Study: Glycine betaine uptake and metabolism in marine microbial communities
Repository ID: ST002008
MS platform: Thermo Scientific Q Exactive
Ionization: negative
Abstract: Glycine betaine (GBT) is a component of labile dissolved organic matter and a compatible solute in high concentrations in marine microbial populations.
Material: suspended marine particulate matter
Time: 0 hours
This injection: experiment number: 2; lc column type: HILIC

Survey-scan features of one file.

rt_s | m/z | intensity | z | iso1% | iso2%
1095 | 96.0080 | 2.5e5 | - | - | -
1095 | 128.0343 | 1.4e5 | - | - | -
1096 | 61.0269 | 2.8e5 | - | - | -
1096 | 304.9207 | 1.3e5 | - | - | -
1097 | 60.9792 | 2.9e5 | - | - | -
1097 | 227.9233 | 2.3e5 | - | - | -
1098 | 117.0184 | 1.3e5 | - | - | -
1099 | 101.0233 | 1.9e5 | - | - | -
1099 | 256.9467 | 1.1e5 | - | - | -
1100 | 248.9223 | 2.4e5 | - | - | -
1100 | 157.0116 | 1.0e5 | - | - | -
1101 | 90.0086 | 5.5e5 | - | - | -
1101 | 172.0622 | 3.5e5 | - | - | -
1101 | 201.0777 | 2.0e5 | - | - | -
1101 | 183.0670 | 1.5e5 | - | - | -
1101 | 214.0799 | 1.4e5 | - | - | -
1101 | 110.0236 | 1.3e5 | - | - | -
1101 | 130.0401 | 7.0e5 | - | - | -
1101 | 118.0400 | 6.2e5 | - | - | -
1101 | 159.0668 | 5.0e5 | - | - | -
1101 | 146.0351 | 2.7e5 | - | - | -
1101 | 133.0397 | 2.5e5 | - | - | -
1101 | 116.0243 | 2.3e5 | - | - | -
1101 | 216.0888 | 1.6e5 | - | - | -
1101 | 107.0372 | 1.4e5 | - | - | -
1102 | 146.0715 | 3.1e5 | - | - | -
1102 | 89.0133 | 2.1e5 | - | - | -
1102 | 119.0604 | 1.2e5 | - | - | -
1103 | 60.8695 | 4.3e5 | - | - | -
1103 | 134.9809 | 1.4e5 | - | - | -
1104 | 272.9245 | 1.4e5 | - | - | -
1104 | 236.9148 | 1.1e5 | - | - | -
1105 | 129.0910 | 1.6e5 | - | - | -
1105 | 112.9981 | 1.3e5 | - | - | -
1106 | 80.0105 | 1.7e5 | - | - | -
1106 | 105.9348 | 1.4e5 | - | - | -
1106 | 165.0186 | 1.2e5 | - | - | -
1108 | 203.9287 | 1.4e5 | - | - | -
1108 | 277.9180 | 1.2e5 | - | - | -
1108 | 166.0536 | 1.1e5 | - | - | -
1110 | 61.0047 | 3.2e5 | - | - | -
1110 | 98.9657 | 1.3e5 | - | - | -
1110 | 135.0302 | 1.2e5 | - | - | -
1110 | 140.0457 | 1.1e5 | - | - | -
1111 | 133.0591 | 1.8e5 | - | - | -
1111 | 166.0615 | 1.3e5 | - | - | -
1111 | 100.0029 | 1.1e5 | - | - | -
1112 | 101.0345 | 8.1e4 | - | - | -
1114 | 60.9566 | 3.7e5 | - | - | -
1115 | 238.9485 | 2.7e5 | - | - | -
1116 | 159.0668 | 7.1e5 | - | - | -
1116 | 175.0619 | 6.9e5 | - | - | -
1116 | 133.0510 | 6.8e5 | - | - | -
1116 | 187.0619 | 4.0e5 | - | - | -
1116 | 160.0508 | 3.8e5 | - | - | -
1116 | 144.0558 | 3.6e5 | - | - | -
1116 | 198.0780 | 3.6e5 | - | - | -
1116 | 119.0240 | 3.5e5 | - | - | -
1116 | 146.0715 | 3.3e5 | - | - | -
1116 | 61.0359 | 3.2e5 | - | - | -
1116 | 135.0554 | 2.3e5 | - | - | -
1116 | 116.0243 | 2.3e5 | - | - | -
1116 | 210.0591 | 2.0e5 | - | - | -
1116 | 184.0623 | 1.9e5 | - | - | -
1116 | 210.0783 | 1.7e5 | - | - | -
1116 | 117.0185 | 1.4e5 | - | - | -
1116 | 204.0887 | 1.3e5 | - | - | -
1116 | 173.9768 | 1.2e5 | - | - | -
1116 | 205.0726 | 1.1e5 | - | - | -
1117 | 203.9285 | 1.2e5 | - | - | -
1118 | 213.0736 | 1.6e5 | - | - | -
1118 | 245.9138 | 1.3e5 | - | - | -
1118 | 88.0028 | 1.5e5 | - | - | -
1119 | 69.0082 | 2.4e5 | - | - | -
1119 | 227.9263 | 2.3e5 | - | - | -
1119 | 76.9868 | 1.8e5 | - | - | -
1119 | 123.0189 | 1.5e5 | - | - | -
1119 | 304.9203 | 1.4e5 | - | - | -
1119 | 253.9028 | 1.3e5 | - | - | -
1120 | 265.9103 | 2.3e5 | - | - | -
1120 | 222.9145 | 1.4e5 | - | - | -
1120 | 110.0236 | 1.2e5 | - | - | -
1120 | 127.0502 | 9.7e4 | - | - | -
1121 | 60.9565 | 3.0e5 | - | - | -
1121 | 60.9789 | 2.8e5 | - | - | -
1121 | 61.0026 | 2.5e5 | - | - | -
1121 | 98.9656 | 1.7e5 | - | - | -
1122 | 60.9667 | 7.0e5 | - | - | -
1122 | 61.0167 | 6.3e5 | - | - | -
1123 | 107.0240 | 6.5e5 | - | - | -
1123 | 82.0399 | 6.0e5 | - | - | -
1123 | 108.0192 | 4.5e5 | - | - | -
1123 | 111.0553 | 4.3e5 | - | - | -
1123 | 99.0188 | 4.0e5 | - | - | -
1123 | 65.9972 | 3.0e5 | - | - | -
1123 | 113.0345 | 2.4e5 | - | - | -
1123 | 76.0028 | 2.3e5 | - | - | -
1123 | 114.0185 | 2.2e5 | - | - | -
1123 | 139.0503 | 2.1e5 | - | - | -
1123 | 67.0290 | 2.0e5 | - | - | -
1123 | 166.0615 | 2.0e5 | - | - | -
1123 | 110.0430 | 1.9e5 | - | - | -
1123 | 107.0372 | 1.6e5 | - | - | -
1123 | 94.0035 | 1.5e5 | - | - | -
1123 | 178.0618 | 1.4e5 | - | - | -
1123 | 115.0138 | 1.1e5 | - | - | -
1124 | 189.0776 | 4.1e5 | - | - | -
1124 | 97.0396 | 3.7e5 | - | - | -
1124 | 96.0556 | 1.7e5 | - | - | -
1125 | 112.9845 | 2.6e5 | - | - | -
1125 | 190.9744 | 2.5e5 | - | - | -
1125 | 162.9593 | 1.4e5 | - | - | -
1126 | 129.0911 | 1.7e5 | - | - | -
1126 | 72.0079 | 1.6e5 | - | - | -
1128 | 227.9230 | 2.4e5 | - | - | -
1128 | 112.9981 | 1.5e5 | - | - | -
1130 | 140.0456 | 1.9e5 | - | - | -
1130 | 133.0590 | 1.6e5 | - | - | -
1131 | 100.9845 | 3.7e5 | - | - | -
1132 | 227.9262 | 2.2e5 | - | - | -
1132 | 272.9244 | 1.7e5 | - | - | -
1132 | 133.9842 | 1.6e5 | - | - | -
1132 | 98.9656 | 1.3e5 | - | - | -
1132 | 100.0029 | 1.2e5 | - | - | -
1133 | 228.0887 | 1.5e5 | - | - | -
1133 | 222.9147 | 1.3e5 | - | - | -
1135 | 90.0085 | 4.1e5 | - | - | -
1135 | 188.9538 | 2.2e5 | - | - | -
1135 | 256.9110 | 1.7e5 | - | - | -
1136 | 135.0554 | 1.6e5 | - | - | -
1136 | 174.9736 | 9.5e4 | - | - | -
1137 | 118.0400 | 7.3e5 | - | - | -
1137 | 130.0400 | 7.2e5 | - | - | -
1137 | 149.0459 | 6.0e5 | - | - | -
1137 | 162.0665 | 5.3e5 | - | - | -
1137 | 186.0780 | 5.3e5 | - | - | -
1137 | 125.0345 | 4.3e5 | - | - | -
1137 | 65.9972 | 4.2e5 | - | - | -
1137 | 216.0888 | 3.3e5 | - | - | -
1137 | 173.0461 | 3.2e5 | - | - | -
1137 | 119.0240 | 3.0e5 | - | - | -
1137 | 198.0781 | 2.9e5 | - | - | -
1137 | 184.0622 | 2.7e5 | - | - | -
1137 | 113.0345 | 2.3e5 | - | - | -
1137 | 116.0243 | 2.0e5 | - | - | -
1137 | 191.0933 | 1.8e5 | - | - | -
1137 | 165.0773 | 1.8e5 | - | - | -
1137 | 134.0714 | 1.6e5 | - | - | -
1137 | 94.0035 | 1.4e5 | - | - | -
1137 | 119.0604 | 1.1e5 | - | - | -
1137 | 123.9010 | 8.5e4 | - | - | -
1138 | 214.0805 | 2.0e5 | - | - | -
1138 | 253.9025 | 1.5e5 | - | - | -
1139 | 72.9919 | 1.4e5 | - | - | -
1139 | 198.9555 | 1.2e5 | - | - | -
1140 | 60.9571 | 2.8e5 | - | - | -
1140 | 171.1383 | 1.3e5 | - | - | -
1140 | 165.0186 | 1.2e5 | - | - | -
1141 | 203.9283 | 1.5e5 | - | - | -
1141 | 80.0105 | 1.3e5 | - | - | -
1141 | 157.0115 | 1.2e5 | - | - | -
1142 | 265.9102 | 2.1e5 | - | - | -
1142 | 138.0187 | 1.8e5 | - | - | -
1143 | 162.9593 | 1.2e5 | - | - | -
1144 | 60.8695 | 5.1e5 | - | - | -
1144 | 173.0825 | 2.6e5 | - | - | -
1144 | 304.9207 | 1.6e5 | - | - | -
1144 | 105.9348 | 9.9e4 | - | - | -
1145 | 132.9833 | 4.6e5 | - | - | -
1148 | 100.0029 | 1.4e5 | - | - | -
1148 | 249.9702 | 1.1e5 | - | - | -
1149 | 133.9841 | 1.2e5 | - | - | -
1150 | 188.0571 | 1.4e5 | - | - | -
1151 | 61.0359 | 3.1e5 | - | - | -
1151 | 165.0775 | 1.5e5 | - | - | -
1152 | 248.9222 | 1.9e5 | - | - | -
1152 | 214.9334 | 1.3e5 | - | - | -
1152 | 96.0556 | 1.3e5 | - | - | -
1153 | 146.0715 | 1.6e5 | - | - | -
1153 | 134.0714 | 1.3e5 | - | - | -
1153 | 185.0824 | 1.2e5 | - | - | -
1153 | 174.0666 | 1.1e5 | - | - | -
1153 | 133.0591 | 1.1e5 | - | - | -
1153 | 174.0777 | 9.0e4 | - | - | -
1154 | 131.0353 | 7.0e5 | - | - | -
1154 | 146.0350 | 2.9e5 | - | - | -
1154 | 202.0730 | 2.6e5 | - | - | -
1154 | 133.0397 | 2.4e5 | - | - | -
1154 | 201.0778 | 1.8e5 | - | - | -
1154 | 225.0890 | 1.4e5 | - | - | -
1154 | 213.0885 | 1.3e5 | - | - | -
1154 | 191.0570 | 1.2e5 | - | - | -
1155 | 121.0396 | 3.9e5 | - | - | -
1155 | 193.0725 | 1.4e5 | - | - | -
1155 | 135.0554 | 1.4e5 | - | - | -
1155 | 161.0825 | 1.1e5 | - | - | -
1156 | 60.8695 | 6.1e5 | - | - | -
1156 | 60.9782 | 2.8e5 | - | - | -
1156 | 141.0005 | 1.0e5 | - | - | -
1157 | 60.9668 | 6.0e5 | - | - | -
1157 | 61.0173 | 5.0e5 | - | - | -
1157 | 134.9809 | 1.9e5 | - | - | -
1157 | 265.9103 | 1.4e5 | - | - | -
1157 | 133.9842 | 1.1e5 | - | - | -
1157 | 222.9145 | 8.6e4 | - | - | -
1158 | 285.9067 | 1.3e5 | - | - | -
1158 | 127.0502 | 1.3e5 | - | - | -
1160 | 60.9737 | 1.5e5 | - | - | -
1161 | 95.0239 | 6.7e5 | - | - | -
1161 | 76.9868 | 4.2e5 | - | - | -
1161 | 150.0299 | 2.1e5 | - | - | -
1161 | 100.0393 | 2.0e5 | - | - | -
1161 | 123.0189 | 1.9e5 | - | - | -
1161 | 184.0622 | 1.6e5 | - | - | -
1161 | 138.0299 | 1.6e5 | - | - | -
1162 | 157.0115 | 1.3e5 | - | - | -
1162 | 322.9186 | 1.2e5 | - | - | -
1163 | 248.9223 | 1.4e5 | - | - | -
1164 | 93.0082 | 2.5e5 | - | - | -
1164 | 152.0456 | 2.4e5 | - | - | -
1164 | 119.0240 | 2.1e5 | - | - | -
1164 | 139.0503 | 1.9e5 | - | - | -
1164 | 210.0782 | 1.4e5 | - | - | -
1164 | 164.0822 | 1.1e5 | - | - | -
1164 | 160.0621 | 1.0e5 | - | - | -
1165 | 222.9146 | 1.2e5 | - | - | -
1168 | 304.9207 | 1.2e5 | - | - | -
1169 | 117.0184 | 1.5e5 | - | - | -
1169 | 94.0286 | 1.5e5 | - | - | -
1169 | 114.9351 | 1.4e5 | - | - | -
1169 | 165.0187 | 1.0e5 | - | - | -
1170 | 120.0192 | 9.8e4 | - | - | -
1171 | 61.0167 | 4.8e5 | - | - | -
1171 | 73.0283 | 2.7e5 | - | - | -
1173 | 60.8695 | 6.6e5 | - | - | -
1173 | 133.9841 | 1.3e5 | - | - | -
1173 | 80.0105 | 1.3e5 | - | - | -
1174 | 61.0029 | 3.9e5 | - | - | -
1174 | 75.9934 | 3.4e5 | - | - | -
1174 | 257.9216 | 1.5e5 | - | - | -
1174 | 171.1383 | 1.5e5 | - | - | -
1175 | 94.9794 | 6.1e5 | - | - | -
1175 | 61.0359 | 3.8e5 | - | - | -
1175 | 203.9285 | 1.5e5 | - | - | -
1176 | 216.0889 | 1.4e5 | - | - | -
1176 | 89.0232 | 1.3e5 | - | - | -
1176 | 184.0622 | 1.2e5 | - | - | -
1176 | 178.0617 | 1.1e5 | - | - | -
1177 | 144.0557 | 2.1e5 | - | - | -
1177 | 146.0350 | 1.9e5 | - | - | -
1177 | 146.0714 | 1.9e5 | - | - | -
1177 | 164.0457 | 1.9e5 | - | - | -
1177 | 185.0824 | 1.4e5 | - | - | -
1177 | 114.9352 | 1.3e5 | - | - | -
1177 | 129.0547 | 1.0e5 | - | - | -
1178 | 249.9704 | 1.1e5 | - | - | -
1179 | 193.0724 | 1.1e5 | - | - | -
1180 | 60.9572 | 2.8e5 | - | - | -
1180 | 256.9111 | 2.3e5 | - | - | -
1180 | 61.0088 | 1.7e5 | - | - | -
1182 | 60.9667 | 6.6e5 | - | - | -
1182 | 88.0028 | 1.3e5 | - | - | -
1183 | 61.0173 | 5.2e5 | - | - | -
1183 | 61.0269 | 3.1e5 | - | - | -
1183 | 157.0116 | 1.2e5 | - | - | -
1185 | 60.8695 | 6.8e5 | - | - | -
1185 | 222.9148 | 1.5e5 | - | - | -
1185 | 123.9010 | 1.3e5 | - | - | -
1186 | 66.0086 | 7.4e5 | - | - | -
1186 | 60.9729 | 1.4e5 | - | - | -
1187 | 100.0029 | 1.2e5 | - | - | -
1187 | 128.0344 | 1.0e5 | - | - | -
1187 | 61.0018 | 6.3e5 | - | - | -
1187 | 60.9787 | 2.0e5 | - | - | -
1187 | 174.9736 | 8.4e4 | - | - | -
1188 | 256.9111 | 1.8e5 | - | - | -
1188 | 139.0503 | 1.6e5 | - | - | -
1188 | 165.0186 | 1.3e5 | - | - | -
1189 | 248.9223 | 1.8e5 | - | - | -
1190 | 101.0233 | 2.3e5 | - | - | -
1190 | 110.0430 | 1.7e5 | - | - | -
1191 | 112.9981 | 1.7e5 | - | - | -
1192 | 107.0433 | 5.6e5 | - | - | -
1192 | 116.0243 | 3.3e5 | - | - | -
1192 | 135.0303 | 2.5e5 | - | - | -
1192 | 89.0133 | 2.4e5 | - | - | -
1192 | 117.0189 | 2.3e5 | - | - | -
1192 | 67.0290 | 2.3e5 | - | - | -
1192 | 76.0028 | 2.2e5 | - | - | -
1192 | 150.0300 | 2.1e5 | - | - | -
1192 | 127.0502 | 2.0e5 | - | - | -
1192 | 179.0568 | 2.0e5 | - | - | -
1192 | 134.0714 | 1.7e5 | - | - | -
1192 | 108.0385 | 1.4e5 | - | - | -
1192 | 257.9217 | 1.4e5 | - | - | -
1192 | 129.0548 | 9.0e4 | - | - | -
1194 | 133.0510 | 6.2e5 | - | - | -
1194 | 160.0508 | 3.8e5 | - | - | -
1194 | 144.0558 | 3.4e5 | - | - | -
1194 | 119.0240 | 3.3e5 | - | - | -
1194 | 201.0778 | 3.0e5 | - | - | -
1194 | 146.0351 | 2.4e5 | - | - | -
1194 | 228.0890 | 1.8e5 | - | - | -
1194 | 138.0299 | 1.8e5 | - | - | -
1194 | 161.0825 | 1.6e5 | - | - | -
1194 | 183.0670 | 1.5e5 | - | - | -
1194 | 174.0666 | 1.5e5 | - | - | -
1195 | 206.9521 | 1.6e5 | - | - | -
1195 | 101.0344 | 1.3e5 | - | - | -
1196 | 90.0086 | 5.8e5 | - | - | -
1196 | 61.0042 | 2.3e5 | - | - | -
1197 | 138.0187 | 1.7e5 | - | - | -
1198 | 245.9138 | 1.1e5 | - | - | -
1200 | 135.9441 | 1.6e5 | - | - | -
1200 | 222.9146 | 1.4e5 | - | - | -
1200 | 108.0555 | 1.3e5 | - | - | -
1200 | 164.0820 | 1.0e5 | - | - | -
1201 | 214.9334 | 1.2e5 | - | - | -
1202 | 61.0368 | 1.8e5 | - | - | -
1202 | 322.9190 | 1.0e5 | - | - | -
1203 | 265.9104 | 2.4e5 | - | - | -
1203 | 227.9251 | 2.0e5 | - | - | -
1203 | 129.0911 | 1.8e5 | - | - | -
1204 | 61.0169 | 5.6e5 | - | - | -
1204 | 134.9809 | 1.6e5 | - | - | -
1204 | 173.0462 | 2.8e5 | - | - | -
1204 | 87.0188 | 2.2e5 | - | - | -
1204 | 60.9737 | 1.9e5 | - | - | -
1204 | 61.0093 | 1.5e5 | - | - | -
1204 | 272.9246 | 1.4e5 | - | - | -
1204 | 110.0236 | 1.4e5 | - | - | -
1204 | 171.1384 | 1.3e5 | - | - | -
1204 | 256.9468 | 1.3e5 | - | - | -
1204 | 200.0575 | 1.3e5 | - | - | -
1205 | 89.0232 | 1.3e5 | - | - | -
1206 | 117.0186 | 1.6e5 | - | - | -
1207 | 187.0620 | 4.2e5 | - | - | -
1207 | 93.0082 | 4.0e5 | - | - | -
1207 | 125.0346 | 4.0e5 | - | - | -
1207 | 147.0667 | 3.9e5 | - | - | -
1207 | 96.9686 | 3.3e5 | - | - | -
1207 | 173.0825 | 2.5e5 | - | - | -
1207 | 108.0385 | 2.4e5 | - | - | -
1207 | 150.0300 | 2.1e5 | - | - | -
1207 | 193.0725 | 2.0e5 | - | - | -
1207 | 200.0938 | 1.9e5 | - | - | -
1207 | 191.0570 | 1.9e5 | - | - | -
1207 | 228.0889 | 1.8e5 | - | - | -
1207 | 191.0934 | 1.7e5 | - | - | -
1207 | 100.0029 | 1.7e5 | - | - | -
1207 | 185.0826 | 1.7e5 | - | - | -
1207 | 80.9156 | 1.3e5 | - | - | -
1207 | 245.9139 | 1.1e5 | - | - | -
1208 | 69.0082 | 3.1e5 | - | - | -
1208 | 140.0456 | 2.4e5 | - | - | -
1209 | 157.0114 | 1.4e5 | - | - | -
1209 | 304.9208 | 1.2e5 | - | - | -
1209 | 105.9348 | 1.0e5 | - | - | -
1210 | 158.0074 | 5.9e5 | - | - | -
1210 | 132.9833 | 4.7e5 | - | - | -
1210 | 227.9242 | 2.3e5 | - | - | -
1210 | 179.0567 | 1.9e5 | - | - | -
1210 | 107.0372 | 1.4e5 | - | - | -
1211 | 101.0345 | 1.5e5 | - | - | -
1212 | 107.0240 | 6.4e5 | - | - | -
1212 | 110.0348 | 5.3e5 | - | - | -
1212 | 108.0192 | 4.6e5 | - | - | -
1212 | 97.0396 | 4.5e5 | - | - | -
1212 | 111.0189 | 4.1e5 | - | - | -
1212 | 198.0781 | 3.0e5 | - | - | -
1212 | 67.0290 | 2.9e5 | - | - | -
1212 | 113.0345 | 2.4e5 | - | - | -
1212 | 134.0714 | 2.2e5 | - | - | -
1212 | 135.0554 | 2.2e5 | - | - | -
1212 | 94.0035 | 2.1e5 | - | - | -
1212 | 80.0105 | 1.7e5 | - | - | -
1212 | 104.0243 | 1.6e5 | - | - | -
1212 | 160.0621 | 1.6e5 | - | - | -
1212 | 98.0348 | 1.4e5 | - | - | -
1212 | 164.0823 | 1.4e5 | - | - | -
1212 | 135.0303 | 1.4e5 | - | - | -
1212 | 141.0297 | 1.0e5 | - | - | -
1214 | 177.0776 | 4.2e5 | - | - | -
1214 | 60.9782 | 2.2e5 | - | - | -
1215 | 129.0911 | 1.5e5 | - | - | -
1216 | 248.9222 | 1.5e5 | - | - | -
1217 | 146.0545 | 1.0e5 | - | - | -
1218 | 61.0272 | 3.2e5 | - | - | -
1218 | 102.0549 | 9.7e4 | - | - | -
1220 | 179.0567 | 1.9e5 | - | - | -
1220 | 150.0300 | 1.5e5 | - | - | -
1221 | 61.0270 | 3.2e5 | - | - | -
1222 | 72.9919 | 1.6e5 | - | - | -
1222 | 249.9702 | 1.5e5 | - | - | -
1222 | 174.9737 | 1.2e5 | - | - | -
1223 | 222.9148 | 1.2e5 | - | - | -
1224 | 223.9250 | 9.2e4 | - | - | -
1225 | 283.2644 | 2.3e5 | - | - | -
1225 | 88.0028 | 1.6e5 | - | - | -
1225 | 203.0934 | 1.5e5 | - | - | -
